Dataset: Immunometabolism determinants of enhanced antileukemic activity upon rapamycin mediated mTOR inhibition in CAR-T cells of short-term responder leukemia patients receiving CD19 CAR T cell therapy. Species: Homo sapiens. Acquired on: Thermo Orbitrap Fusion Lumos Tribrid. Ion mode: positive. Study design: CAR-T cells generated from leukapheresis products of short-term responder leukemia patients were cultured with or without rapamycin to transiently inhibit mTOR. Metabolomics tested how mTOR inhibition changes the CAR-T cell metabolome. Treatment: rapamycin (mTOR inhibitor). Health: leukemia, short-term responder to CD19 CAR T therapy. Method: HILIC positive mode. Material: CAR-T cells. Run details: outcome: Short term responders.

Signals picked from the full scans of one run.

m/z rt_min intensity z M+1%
118.1226 14.48 4.0e5 1 8
248.1063 14.48 2.1e5 - -
278.9542 14.48 1.9e5 - -
106.0863 14.50 5.2e5 - -
98.9752 14.51 3.2e5 - -
223.1178 14.53 1.7e5 - -
154.9903 14.53 1.6e5 - -
102.1277 14.55 4.3e5 - -
124.0869 14.58 2.7e5 - -
106.0862 14.59 5.2e5 - -
97.9913 14.59 4.3e5 - -
329.0054 14.60 2.1e5 - -
149.0597 14.60 1.6e5 - -
199.1805 14.63 1.2e5 - -
125.1073 14.64 5.9e5 - -
186.9953 14.64 1.9e5 - -
156.9777 14.66 1.4e5 - -
124.0869 14.67 2.8e5 - -
98.9752 14.68 3.3e5 - -
102.1277 14.69 4.4e5 - -
97.9913 14.69 4.3e5 - -
199.9990 14.70 2.9e5 - -
181.0329 14.71 3.8e5 - -
124.0869 14.71 2.6e5 - -
130.1590 14.72 3.9e5 - -
171.1492 14.72 2.7e5 1 11
195.1228 14.73 1.2e6 - -
151.0965 14.73 8.8e5 - -
173.0785 14.74 3.1e5 - -
239.1491 14.74 1.8e5 - -
118.1226 14.75 4.5e5 - -
305.9672 14.75 1.8e5 - -
179.0354 14.76 1.0e6 1 5
139.0179 14.76 2.6e5 - -
130.1590 14.77 3.9e5 - -
106.0862 14.79 5.3e5 - -
228.1960 14.79 2.6e5 - -
242.9827 14.79 1.8e5 - -
89.0597 14.79 1.7e5 - -
97.9913 14.80 4.2e5 - -
280.9543 14.80 2.0e5 - -
168.1230 14.81 2.4e5 - -
268.9986 14.82 1.7e5 - -
125.1073 14.83 6.8e5 - -
104.9923 14.84 5.1e5 - -
162.0087 14.84 1.6e5 - -
262.9817 14.86 4.7e5 - -
124.0869 14.86 2.6e5 - -
222.0054 14.86 1.8e5 - -
102.1277 14.88 4.5e5 - -
311.1856 14.89 1.5e5 - -
158.9725 14.89 1.3e5 - -
106.0862 14.89 5.0e5 - -
142.9481 14.89 2.9e5 - -
178.1228 14.89 2.0e5 - -
125.1073 14.90 6.8e5 - -
130.1590 14.90 4.2e5 - -
141.0052 14.90 3.2e5 - -
240.1444 14.90 1.8e5 - -
338.3421 14.93 1.9e5 - -
151.0965 14.94 8.6e5 - -
83.0603 14.96 9.5e5 - -
118.1226 14.97 3.9e5 - -
196.1192 15.01 3.8e5 - -
100.0392 15.01 3.8e5 - -
97.0760 15.01 3.4e5 - -
136.0617 15.01 2.6e5 - -
113.0708 15.01 2.5e5 - -
87.0552 15.01 2.4e5 - -
114.0661 15.01 2.2e5 - -
111.0791 15.01 2.1e5 - -
117.1022 15.01 1.7e5 - -
110.0712 15.02 2.6e5 - -
123.0553 15.02 2.2e5 - -
80.1309 15.02 1.9e5 - -
99.0682 15.03 5.0e5 - -
130.1338 15.03 4.0e5 - -
130.0974 15.03 4.0e5 - -
96.0682 15.03 2.5e5 - -
114.0913 15.03 1.4e5 - -
129.1022 15.04 5.5e5 - -
101.1072 15.04 4.1e5 - -
89.0709 15.04 3.8e5 - -
197.1033 15.05 1.1e6 1 9
112.0869 15.05 7.8e5 - -
119.0815 15.05 6.0e5 - -
114.1025 15.05 3.5e5 - -
115.0865 15.05 3.0e5 - -
87.0553 15.05 2.8e5 - -
88.0756 15.06 1.3e6 - -
81.0447 15.06 1.2e6 - -
72.0682 15.06 6.4e5 - -
86.0600 15.06 4.2e5 1 6
202.1086 15.06 3.0e5 1 11
75.0552 15.06 3.0e5 - -
98.0476 15.06 2.5e5 - -
112.0505 15.06 2.2e5 - -
121.0635 15.06 1.9e5 - -
98.0674 15.06 1.8e5 - -
112.0869 15.07 9.5e5 - -
97.0761 15.07 7.4e5 1 12
130.0974 15.07 6.9e5 - -
113.1073 15.07 6.6e5 - -
74.0600 15.07 4.9e5 - -
123.0554 15.07 1.8e5 - -
125.0820 15.07 1.2e5 - -
80.1309 15.08 4.0e5 - -
97.0760 15.11 8.7e5 - -
99.0790 15.11 8.1e5 - -
89.0709 15.11 6.1e5 - -
88.0950 15.11 3.5e5 - -
95.0604 15.11 3.5e5 - -
239.1140 15.11 3.4e5 - -
70.0651 15.11 2.3e5 - -
179.0928 15.12 1.2e6 - -
72.0807 15.12 1.0e6 - -
130.1338 15.12 7.8e5 - -
114.1025 15.12 7.8e5 - -
124.0811 15.12 5.9e5 - -
75.0552 15.12 4.1e5 - -
111.0665 15.12 2.8e5 - -
126.0934 15.12 1.6e5 - -
123.0555 15.12 1.5e5 - -
109.0760 15.13 6.3e5 - -
86.0600 15.13 6.2e5 - -
124.0890 15.13 6.0e5 - -
98.0475 15.13 5.4e5 - -
153.0771 15.13 2.8e5 - -
97.0635 15.13 1.9e5 - -
72.0682 15.14 8.7e5 - -
99.0790 15.14 8.0e5 - -
127.0864 15.14 5.8e5 - -
110.0712 15.14 4.9e5 - -
117.0658 15.14 4.3e5 - -
130.0862 15.14 1.2e5 - -
124.0911 15.15 1.1e6 1 10
89.0709 15.15 8.7e5 - -
101.1073 15.15 5.5e5 - -
87.0553 15.15 5.5e5 - -
80.1309 15.15 4.4e5 - -
117.1022 15.15 4.3e5 - -
135.0764 15.15 1.3e5 - -
105.1022 15.15 1.3e5 - -
88.0756 15.16 1.4e6 - -
72.0807 15.16 1.1e6 - -
119.0815 15.16 8.9e5 - -
86.0600 15.16 6.3e5 - -
104.0706 15.16 3.6e5 - -
86.0793 15.16 2.6e5 - -
124.0815 15.17 8.9e5 - -
99.0916 15.17 7.8e5 - -
86.0964 15.17 3.3e5 - -
125.0838 15.18 1.4e6 - -
130.1338 15.18 1.1e6 - -
129.1022 15.18 9.2e5 - -
127.0865 15.18 6.9e5 - -
115.0865 15.18 6.7e5 - -
70.0651 15.18 4.6e5 - -
152.1182 15.18 3.3e5 - -
114.0913 15.18 1.9e5 - -
116.0706 15.18 1.5e5 - -
152.0818 15.18 1.5e5 - -
180.0961 15.18 1.2e5 - -
114.1025 15.19 1.3e6 - -
113.0709 15.19 1.1e6 - -
101.1073 15.19 5.9e5 - -
112.0505 15.19 4.4e5 - -
84.0807 15.19 3.9e5 - -
82.0525 15.19 3.2e5 - -
154.1338 15.19 3.0e5 - -
84.0444 15.19 2.9e5 - -
102.0549 15.20 8.8e5 1 7
72.0681 15.20 7.7e5 1 6
84.0556 15.20 4.0e5 - -
137.0948 15.20 3.3e5 - -
74.0600 15.21 7.6e5 - -
102.0913 15.21 2.9e5 - -
153.1274 15.21 2.5e5 - -
109.1012 15.21 2.0e5 - -
99.0440 15.21 1.3e5 - -
107.0602 15.21 1.2e5 - -
128.0817 15.22 5.5e5 - -
130.0974 15.22 1.1e6 - -
109.0760 15.22 6.9e5 - -
85.0648 15.23 1.6e5 - -
115.0753 15.23 1.3e5 - -
72.0682 15.24 6.0e5 - -
95.0855 15.24 2.7e5 - -
101.0961 15.24 1.7e5 - -
99.0916 15.25 6.1e5 - -
356.0704 15.25 1.8e5 - -
107.0855 15.25 1.6e5 - -
137.1325 15.25 1.5e5 - -
357.0670 15.25 1.4e5 - -
120.0933 15.25 1.3e5 - -
124.0823 15.26 1.1e6 - -
136.0617 15.28 3.3e5 - -
124.0984 15.28 1.7e5 - -
98.9753 15.29 7.6e5 - -
102.0549 15.30 8.4e5 - -
84.0556 15.30 7.3e5 - -
136.0215 15.30 3.8e5 - -
125.0959 15.30 1.5e5 - -
109.0760 15.31 1.5e6 1 9
89.0709 15.31 1.5e6 - -
88.0757 15.31 1.4e6 - -
129.1022 15.31 1.3e6 1 6
74.0600 15.31 1.2e6 - -
142.0975 15.31 1.2e6 1 6
128.0818 15.31 1.2e6 1 6
165.1135 15.31 1.0e6 1 12
163.0978 15.31 1.0e6 1 10
140.1182 15.31 9.8e5 1 9
136.0869 15.31 9.6e5 - -
125.0839 15.31 9.1e5 - -
139.0741 15.31 8.4e5 - -
150.1026 15.31 8.4e5 1 12
355.0699 15.31 8.2e5 - -
145.0972 15.31 7.8e5 - -
95.0604 15.31 7.7e5 - -
144.1132 15.31 7.1e5 - -
169.1084 15.31 7.1e5 - -
156.1131 15.31 6.7e5 - -
82.0525 15.31 6.1e5 - -
171.1240 15.31 6.1e5 - -
72.0682 15.31 6.0e5 - -
117.1022 15.31 6.0e5 - -
84.0808 15.31 5.8e5 - -
149.0822 15.31 5.7e5 - -
117.0659 15.31 5.2e5 - -
115.1230 15.31 5.1e5 - -
156.0768 15.31 5.1e5 - -
181.1084 15.31 4.9e5 - -
143.0815 15.31 4.6e5 - -
76.0393 15.31 4.4e5 - -
158.0924 15.31 4.4e5 - -
82.0651 15.31 4.3e5 - -
125.0708 15.31 4.3e5 - -
80.0495 15.31 4.3e5 - -
89.1073 15.31 4.1e5 - -
138.0662 15.31 4.0e5 - -
127.1229 15.31 3.7e5 - -
156.1495 15.31 3.6e5 - -
132.1131 15.31 3.6e5 - -
178.1088 15.31 3.5e5 - -
115.0502 15.31 3.2e5 - -
164.1182 15.31 3.0e5 - -
185.1398 15.31 3.0e5 - -
100.0757 15.31 3.0e5 - -
208.1192 15.31 2.9e5 - -
106.0777 15.31 2.9e5 - -
165.0771 15.31 2.9e5 - -
91.0542 15.31 2.8e5 - -
158.1288 15.31 2.8e5 - -
131.0815 15.31 2.6e5 - -
116.1182 15.31 2.6e5 - -
195.1238 15.31 2.6e5 - -
73.0760 15.31 2.5e5 - -
107.0602 15.31 2.4e5 - -
193.1448 15.31 2.3e5 - -
141.1135 15.31 2.3e5 - -
157.1447 15.31 2.2e5 - -
96.0682 15.31 2.2e5 - -
116.0818 15.31 2.2e5 - -
139.1230 15.31 2.1e5 - -
129.0658 15.31 2.1e5 - -
161.0821 15.31 2.0e5 - -
141.0659 15.31 2.0e5 - -
170.1288 15.31 2.0e5 - -
170.0924 15.31 2.0e5 - -
141.1023 15.31 2.0e5 - -
297.0827 15.31 1.9e5 - -
191.1291 15.31 1.8e5 - -
183.0877 15.31 1.7e5 - -
105.0658 15.31 1.7e5 - -
142.0611 15.31 1.7e5 - -
195.1604 15.31 1.7e5 - -
185.1033 15.31 1.7e5 - -
210.1713 15.31 1.7e5 - -
166.1339 15.31 1.6e5 - -
176.1182 15.31 1.6e5 - -
120.0557 15.31 1.6e5 - -
144.1496 15.31 1.6e5 - -
143.1179 15.31 1.6e5 - -
178.1340 15.31 1.4e5 - -
105.0699 15.31 1.4e5 - -
141.0909 15.31 1.4e5 - -
199.1190 15.31 1.3e5 - -
193.1085 15.31 1.3e5 - -
166.1087 15.31 1.3e5 - -
168.0767 15.31 1.3e5 - -
186.1237 15.31 1.3e5 - -
95.0492 15.31 1.2e5 - -
139.0865 15.31 1.2e5 - -
209.1398 15.31 1.2e5 - -
224.1508 15.31 1.2e5 - -
132.0767 15.31 1.2e5 - -
138.1026 15.32 1.3e6 1 9
101.1073 15.32 1.2e6 - -
167.1291 15.32 1.2e6 1 8
115.0866 15.32 1.1e6 1 6
169.1448 15.32 9.8e5 1 12
154.0975 15.32 7.9e5 - -
152.1183 15.32 7.2e5 1 11
137.0822 15.32 7.1e5 - -
157.1084 15.32 6.8e5 - -
154.1339 15.32 6.7e5 - -
70.0651 15.32 6.2e5 - -
86.0838 15.32 6.1e5 - -
139.0978 15.32 5.4e5 - -
167.0927 15.32 5.0e5 - -
96.0808 15.32 5.0e5 - -
100.0869 15.32 4.8e5 - -
142.1339 15.32 4.7e5 - -
183.1241 15.32 4.7e5 - -
144.0768 15.32 4.7e5 - -
179.1292 15.32 4.6e5 - -
84.0444 15.32 4.5e5 - -
75.0553 15.32 4.4e5 - -
171.1604 15.32 4.4e5 - -
86.0964 15.32 4.3e5 - -
96.0556 15.32 4.1e5 - -
181.1448 15.32 3.9e5 - -
196.1557 15.32 3.8e5 - -
173.1397 15.32 3.6e5 - -
177.1135 15.32 3.6e5 - -
81.0699 15.32 3.5e5 - -
146.1288 15.32 3.2e5 - -
206.1400 15.32 3.1e5 - -
152.0818 15.32 3.1e5 - -
168.1131 15.32 3.0e5 - -
108.0556 15.32 2.8e5 - -
94.0651 15.32 2.6e5 - -
208.1557 15.32 2.6e5 - -
131.1178 15.32 2.3e5 - -
166.0975 15.32 2.3e5 - -
183.1605 15.32 2.2e5 - -
148.0870 15.32 2.0e5 - -
197.1397 15.32 2.0e5 - -
184.1081 15.32 1.9e5 - -
137.1073 15.32 1.9e5 - -
146.0925 15.32 1.8e5 - -
160.1080 15.32 1.8e5 - -
76.0756 15.32 1.7e5 - -
198.1349 15.32 1.5e5 - -
220.1558 15.32 1.5e5 - -
233.1511 15.32 1.5e5 - -
172.1081 15.32 1.4e5 - -
168.1495 15.32 1.3e5 - -
121.0761 15.32 1.3e5 - -
187.1191 15.32 1.3e5 - -
222.1715 15.32 1.3e5 - -
172.1445 15.32 1.2e5 - -
139.1118 15.32 1.2e5 - -
180.1132 15.32 1.2e5 - -
194.1401 15.33 7.4e5 1 12
155.0927 15.33 4.6e5 - -
180.1244 15.33 3.7e5 - -
121.0841 15.33 1.5e5 - -
134.0712 15.33 1.2e5 - -
150.1026 15.34 6.1e5 - -
192.1244 15.34 5.5e5 - -
182.0925 15.34 1.9e5 - -
194.1036 15.34 1.5e5 - -
326.3056 15.34 1.4e5 - -
212.1505 15.34 1.2e5 - -
86.0730 15.34 1.2e5 - -
218.1400 15.34 1.2e5 - -
354.3366 15.35 4.6e5 - -
80.1310 15.35 3.8e5 - -
190.1087 15.35 2.7e5 - -
210.1350 15.35 2.1e5 - -
336.3262 15.35 1.9e5 - -
204.1242 15.35 1.9e5 - -
107.0604 15.35 1.8e5 - -
125.0820 15.35 1.3e5 - -
176.0931 15.35 1.3e5 - -
203.0326 15.35 1.2e5 - -
214.9876 15.37 4.1e5 - -
93.0214 15.37 2.5e5 - -
74.0964 15.37 2.1e5 - -
215.0162 15.37 1.7e5 - -
134.9965 15.37 1.3e5 - -
169.0859 15.37 1.2e5 - -
277.8829 15.37 1.2e5 - -
116.9859 15.38 5.8e5 - -
97.0648 15.38 1.8e5 - -
